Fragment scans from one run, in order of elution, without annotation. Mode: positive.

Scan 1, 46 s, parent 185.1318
Vs (>70%): 146.0622 118.0710
S (30-70%): 144.0881 124.0412 142.0757 145.9636 143.0748 146.0791 167.0716 154.9975 95.0932 117.0762 141.9738 183.1094

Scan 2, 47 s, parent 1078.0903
Vs (>70%): 157.0830
S (30-70%): 943.4495 480.0496 669.5743 848.9777 594.8564 335.0939 205.1012 598.4982 728.8915 158.0948 446.7499 870.4689 784.9442

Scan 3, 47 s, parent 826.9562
Vs (>70%): 798.1583 205.0898 755.5447 824.2888 483.9251 702.4953
S (30-70%): 564.7499 702.0101 787.9804 173.8290 641.3534 332.2439 391.3693 693.9445

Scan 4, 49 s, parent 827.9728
Vs (>70%): 825.9679
M (10-30%): 418.1479 355.9221 243.9065 385.2242 581.9506 465.9270 582.3176 800.2740 259.9286 348.9579 413.8979 693.9656 263.9062

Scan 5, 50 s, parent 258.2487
Vs (>70%): 145.1305 231.1454 164.0960 179.0736 122.1051 243.1550 169.0374 184.9939 238.2244 256.1946 223.0394 141.9192 174.0049 110.0785

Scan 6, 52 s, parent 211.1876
Vs (>70%): 209.1165
S (30-70%): 151.9724 149.0597 100.9758 157.0157 195.0693 191.1424 193.9979 195.1288
M (10-30%): 193.1590 149.1399 170.9627 175.1039 153.9759

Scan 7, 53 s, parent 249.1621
Vs (>70%): 249.1604
M (10-30%): 232.0753 178.2172 212.0014 191.9991 169.0970 148.9431 247.1372 247.2405
W (<10%): 230.1239

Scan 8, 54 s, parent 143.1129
Vs (>70%): 125.1119 143.1114 107.0947 103.0924
S (30-70%): 98.9604 126.0507 117.1043

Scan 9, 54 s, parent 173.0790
Vs (>70%): 173.0822
S (30-70%): 128.0245 116.9816

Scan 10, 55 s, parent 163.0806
Vs (>70%): 129.0601
S (30-70%): 110.9824 139.9938 118.9766 119.0808 128.9516
M (10-30%): 102.0987

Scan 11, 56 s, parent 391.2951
Vs (>70%): 149.0282
S (30-70%): 107.9800 310.2149 279.1565 261.1537 379.1902 343.0650 389.3489 317.1125 370.1932 164.9257 331.9688 134.1163 181.0741

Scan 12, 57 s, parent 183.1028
Vs (>70%): 183.1015
S (30-70%): 141.9626
M (10-30%): 165.0882 156.1443 141.9881 181.0954 92.0311 170.0559 140.0503 165.0535 171.0904 122.9776 181.1758 113.9729

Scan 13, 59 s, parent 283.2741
Vs (>70%): 207.2188 255.0430 163.1492 281.1110 215.0638 219.1367 195.1752 224.2063
S (30-70%): 177.1165 201.0461 239.1532 267.0324 191.0161 243.2453

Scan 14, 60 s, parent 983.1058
Vs (>70%): 922.0190
S (30-70%): 923.0026 589.0613 944.0007 181.0740 767.9982 227.0881 365.1047 598.4157 870.5936 783.7638 924.1603 981.3887 924.0184

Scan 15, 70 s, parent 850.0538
Vs (>70%): 850.0608
S (30-70%): 243.0899 477.8940 603.9586 807.9973 760.1035 780.4794
M (10-30%): 219.8707 673.0657 326.8934 683.9156 566.6674 679.3795 698.7872

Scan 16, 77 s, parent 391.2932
Vs (>70%): 279.1639
S (30-70%): 149.0267 341.9304 296.9144 168.1125 156.9111 301.2061 150.0308 211.0608 389.1798 303.0845 167.0357 351.1962
M (10-30%): 316.8678

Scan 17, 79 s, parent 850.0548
Vs (>70%): 850.0596
S (30-70%): 695.3822 699.0081 390.0832 554.8854 478.0114 808.0032 808.0513 716.3679 591.2993 710.9662
M (10-30%): 793.7961 731.3129 782.9053

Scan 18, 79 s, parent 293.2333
Vs (>70%): 160.1398 273.2285 274.2000 142.1284 113.0230 245.0112 133.0421
S (30-70%): 161.1478 173.0193 183.1067 107.0782 232.0904 255.2431 291.0841

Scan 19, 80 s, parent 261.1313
Vs (>70%): 261.1301
S (30-70%): 121.8941 147.0017 205.0243 167.0793 213.0052 127.1164 132.1072 209.1568 185.8367 199.8738 161.0992 221.0289 259.1816

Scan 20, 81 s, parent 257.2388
Vs (>70%): 239.1519
S (30-70%): 195.1278 129.1007 137.9901 135.1205 183.1875 169.9728 237.2180 110.9509 219.2101 241.1576 220.2101 240.1542
M (10-30%): 115.0631

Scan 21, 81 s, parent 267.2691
Vs (>70%): 265.0630 227.8983
S (30-70%): 186.9343 205.0158 157.0831 97.9809 228.0546 131.0070 139.1192 267.2711 244.9645 250.9310 265.1395
W (<10%): 145.9961

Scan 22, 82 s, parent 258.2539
Vs (>70%): 239.1490 105.0452
S (30-70%): 221.0348 256.2647 240.1573 111.0893 198.1108 241.1947 207.1527 155.0421 223.0659 213.0081 152.1049
M (10-30%): 125.9591

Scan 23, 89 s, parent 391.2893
Vs (>70%): 149.0285
S (30-70%): 285.0199 150.0357 121.0344 130.0771 279.1600 167.0404 230.0304 341.2462 168.0377 312.1948 352.1814 250.8397 337.2069

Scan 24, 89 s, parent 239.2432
Vs (>70%): 170.9758 221.0320 237.1169 154.0476 219.0217 198.9072 183.1768 223.1329 181.0870
S (30-70%): 156.9834 103.9833 197.0088 133.0909 138.0813

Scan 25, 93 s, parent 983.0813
Vs (>70%): 922.0331
S (30-70%): 418.2175 495.4597 724.1664 794.3293 930.7968 685.1552 727.5605 818.8762 852.0439 632.2441
M (10-30%): 928.4242 922.9995 550.0442

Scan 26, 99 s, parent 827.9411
Vs (>70%): 825.9734
S (30-70%): 356.8842 245.8937 462.8694
M (10-30%): 693.9330 340.0231 287.9978 229.9278 361.8907 503.9433 827.9408 153.9933 164.1445 339.8873

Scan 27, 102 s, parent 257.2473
Vs (>70%): 257.2486
S (30-70%): 92.0768 202.1343 173.0115 255.0874 195.1167 159.0447 213.1156 199.0672 219.0659 223.0514 139.1145 153.0907 133.0949

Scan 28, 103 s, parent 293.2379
Vs (>70%): 189.0600 273.2138 203.0629 260.1149 255.2336 166.0905 184.9263 123.0508 181.0552 204.9304
S (30-70%): 115.0546 140.0455 165.0611 275.0593

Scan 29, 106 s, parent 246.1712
Vs (>70%): 246.1722
S (30-70%): 187.0992
M (10-30%): 180.1299 151.9700 205.0238 227.8954 204.9275 189.8735 124.0435 244.1523 164.0553 185.0833 225.1428 188.1059

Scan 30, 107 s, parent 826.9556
Vs (>70%): 826.9578 268.0315 359.8907 339.9057 357.8285 263.9161 581.9099 543.9280 391.9329 321.9290
S (30-70%): 244.8743 337.8980 353.9090 245.8991

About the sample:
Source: Homo sapiens
MS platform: maXis
Sample: material: skin swab
Study: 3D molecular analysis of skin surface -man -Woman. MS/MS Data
